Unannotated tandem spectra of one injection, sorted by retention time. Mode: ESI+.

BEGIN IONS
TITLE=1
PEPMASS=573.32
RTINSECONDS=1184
291.252 100
447.184 45
335.142 25
529.317 18
485.345 15
235.056 13
247.193 12
177.007 10
265.114 9
255.002 9
221.137 9
317.198 9
359.210 8
323.218 6
END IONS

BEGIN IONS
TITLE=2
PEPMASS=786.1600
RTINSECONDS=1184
767.502 100
774.225 40
775.284 38
770.170 29
768.450 26
773.508 25
776.892 22
772.299 21
777.795 19
766.594 17
769.251 16
754.707 16
333.351 16
776.110 15
END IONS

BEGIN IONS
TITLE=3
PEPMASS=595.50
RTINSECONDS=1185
509.305 100
469.283 62
510.260 23
331.191 22
577.279 15
243.084 13
470.375 13
375.299 10
287.276 9
347.102 8
271.063 7
199.061 7
315.173 6
523.304 5
END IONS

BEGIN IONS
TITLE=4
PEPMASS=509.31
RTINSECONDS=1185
331.306 100
375.403 96
243.078 57
271.273 52
199.035 50
287.315 43
155.056 39
215.164 33
349.156 30
347.298 29
259.199 28
315.167 27
332.315 27
183.885 16
END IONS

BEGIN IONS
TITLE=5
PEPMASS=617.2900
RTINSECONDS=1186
291.273 100
491.234 87
335.189 50
573.417 32
423.269 28
529.272 26
511.277 19
299.319 18
425.345 17
220.953 16
309.299 13
176.918 12
467.333 12
319.336 10
END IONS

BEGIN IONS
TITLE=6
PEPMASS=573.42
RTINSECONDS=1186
291.279 100
447.208 51
335.178 26
485.240 20
529.296 17
247.195 12
359.194 11
235.081 11
255.167 10
177.089 10
317.257 7
221.007 7
323.203 6
279.189 6
END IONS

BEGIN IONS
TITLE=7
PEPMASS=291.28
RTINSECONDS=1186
247.210 100
147.051 39
164.997 17
85.017 7
121.036 5
END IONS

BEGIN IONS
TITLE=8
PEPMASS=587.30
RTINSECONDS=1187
305.197 100
447.266 62
349.246 25
543.443 17
359.288 15
235.165 14
499.281 14
261.177 12
265.099 9
255.112 8
177.111 8
403.378 7
309.118 7
209.040 7
END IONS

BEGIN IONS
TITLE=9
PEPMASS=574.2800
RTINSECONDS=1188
292.282 100
291.222 67
448.202 56
530.301 25
336.160 24
447.254 20
486.370 20
247.274 14
335.119 13
360.209 12
255.106 10
256.155 10
248.227 10
177.029 9
END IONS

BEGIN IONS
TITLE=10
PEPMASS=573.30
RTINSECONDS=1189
291.227 100
447.258 45
335.180 26
529.385 19
235.120 16
485.321 13
247.272 12
177.031 11
255.149 11
359.243 10
221.094 9
323.180 7
317.306 7
403.260 5
END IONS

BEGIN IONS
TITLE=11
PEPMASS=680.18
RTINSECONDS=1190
661.531 100
678.572 31
505.428 30
660.725 26
662.625 26
643.522 22
340.296 21
623.238 17
647.227 17
621.626 17
283.170 16
533.460 16
668.850 16
595.459 16
END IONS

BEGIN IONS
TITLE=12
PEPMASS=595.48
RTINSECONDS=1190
509.328 100
469.302 49
510.379 31
331.259 28
577.397 17
243.201 13
470.306 10
347.147 10
271.223 9
375.256 8
199.041 8
287.180 8
523.351 6
315.199 6
END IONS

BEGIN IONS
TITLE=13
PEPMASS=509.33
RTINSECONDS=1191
375.234 100
331.218 83
315.213 29
258.996 28
303.187 28
271.247 28
332.139 21
213.976 21
287.057 18
213.271 16
155.143 11
199.092 9
171.217 8
465.279 7
END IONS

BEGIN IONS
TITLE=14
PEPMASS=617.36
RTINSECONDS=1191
291.257 100
491.344 56
335.252 50
423.300 31
529.335 26
425.432 18
176.995 17
573.487 17
511.367 16
467.370 15
279.237 13
598.830 12
221.146 12
299.182 12
END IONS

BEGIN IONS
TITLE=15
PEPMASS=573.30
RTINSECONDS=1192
291.199 100
447.192 50
335.243 20
485.256 19
529.220 15
235.154 15
359.223 13
247.223 13
255.161 13
177.115 12
317.307 8
279.108 7
221.043 7
378.919 6
END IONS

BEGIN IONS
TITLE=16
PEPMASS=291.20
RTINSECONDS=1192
247.216 100
147.064 33
165.080 12
85.013 8
END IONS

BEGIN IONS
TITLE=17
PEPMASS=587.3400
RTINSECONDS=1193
305.213 100
447.319 52
349.187 26
499.238 15
543.379 14
261.183 13
359.226 11
177.051 10
255.160 10
235.122 9
331.278 7
403.241 7
323.082 7
208.984 7
END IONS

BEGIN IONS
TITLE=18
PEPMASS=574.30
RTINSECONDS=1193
292.214 100
291.148 69
448.257 45
530.370 24
447.177 21
336.233 20
486.226 18
235.180 16
255.119 12
247.182 10
335.277 9
177.081 9
360.236 9
248.262 7
END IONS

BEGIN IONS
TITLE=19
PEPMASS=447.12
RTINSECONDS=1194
165.003 100
209.116 56
359.197 41
133.010 31
177.067 29
403.191 29
252.990 25
235.080 19
429.409 16
341.074 14
148.952 14
430.082 13
221.061 12
255.147 11
END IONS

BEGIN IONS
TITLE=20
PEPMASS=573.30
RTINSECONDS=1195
291.295 100
447.210 60
335.080 27
529.350 23
485.253 22
235.161 16
359.269 14
177.062 12
255.120 11
165.052 8
253.115 8
323.197 8
309.133 8
379.134 7
END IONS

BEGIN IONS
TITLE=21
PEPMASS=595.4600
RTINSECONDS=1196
509.310 100
469.296 51
510.378 33
331.252 27
577.255 20
470.289 13
243.220 13
347.284 10
523.286 10
271.106 10
287.210 9
199.137 8
375.246 6
315.204 4
END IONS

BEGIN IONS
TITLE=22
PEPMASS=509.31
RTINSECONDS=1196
331.226 100
375.276 72
347.146 72
243.236 60
259.244 51
287.138 50
199.076 41
271.278 40
303.244 28
227.242 24
331.973 23
257.165 20
315.115 20
171.023 19
END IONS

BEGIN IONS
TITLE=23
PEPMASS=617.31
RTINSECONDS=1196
291.234 100
335.183 57
491.276 44
573.360 42
529.315 36
423.318 20
467.502 19
265.136 18
425.287 15
511.231 15
221.156 15
319.282 14
299.126 14
309.162 14
END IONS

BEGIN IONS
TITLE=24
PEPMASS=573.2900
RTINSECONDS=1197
291.235 100
447.200 51
335.238 24
529.264 18
485.266 15
235.107 13
255.135 12
359.258 11
247.242 10
177.094 10
221.087 9
317.279 8
323.146 7
555.215 6
END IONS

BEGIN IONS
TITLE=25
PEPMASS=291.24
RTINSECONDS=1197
247.236 100
147.005 39
165.012 17
84.971 6
118.929 6
163.141 4
END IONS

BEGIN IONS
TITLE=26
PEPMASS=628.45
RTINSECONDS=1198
415.222 100
611.311 34
567.251 27
610.335 12
309.199 6
597.405 6
327.068 6
612.447 5
609.170 5
416.318 5
371.298 5
581.249 5
598.960 4
END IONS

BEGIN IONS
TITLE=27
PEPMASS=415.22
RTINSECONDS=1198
133.019 100
177.083 83
309.133 56
371.286 53
327.269 51
221.029 39
265.194 26
239.152 18
353.363 13
130.962 8
175.108 8
283.251 6
397.299 5
179.120 4
END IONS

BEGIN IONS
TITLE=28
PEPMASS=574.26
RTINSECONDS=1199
292.279 100
291.156 63
448.331 42
447.347 35
530.356 27
486.378 22
336.206 20
235.137 14
177.017 14
255.153 13
335.142 12
360.210 12
380.150 9
256.139 9
END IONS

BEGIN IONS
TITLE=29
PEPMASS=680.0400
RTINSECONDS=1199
661.427 100
662.332 42
670.185 36
623.293 31
660.338 28
590.278 24
592.410 20
667.140 19
664.955 15
647.409 14
671.214 14
335.211 13
605.384 12
533.299 12
END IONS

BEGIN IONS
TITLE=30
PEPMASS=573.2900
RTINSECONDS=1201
291.316 100
447.206 57
335.148 24
485.300 21
529.315 16
235.121 16
359.226 12
255.158 11
247.256 11
176.967 10
317.235 8
403.245 7
265.104 6
323.199 6
END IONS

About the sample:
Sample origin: Pelagomonas sp.
Instrument: LTQ XL
Preparation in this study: Total lipid extracts of phytoplankton cultures analysed by LC-MS on an LTQ XL in positive ion mode.
Strain: CCMP1756
Extract: total lipid extract
Medium: iron-free medium
Method: LTQ XL, positive mode
Data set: Eukaryotic marine phytoplankton cultures total lipid extracts positive mode
Repository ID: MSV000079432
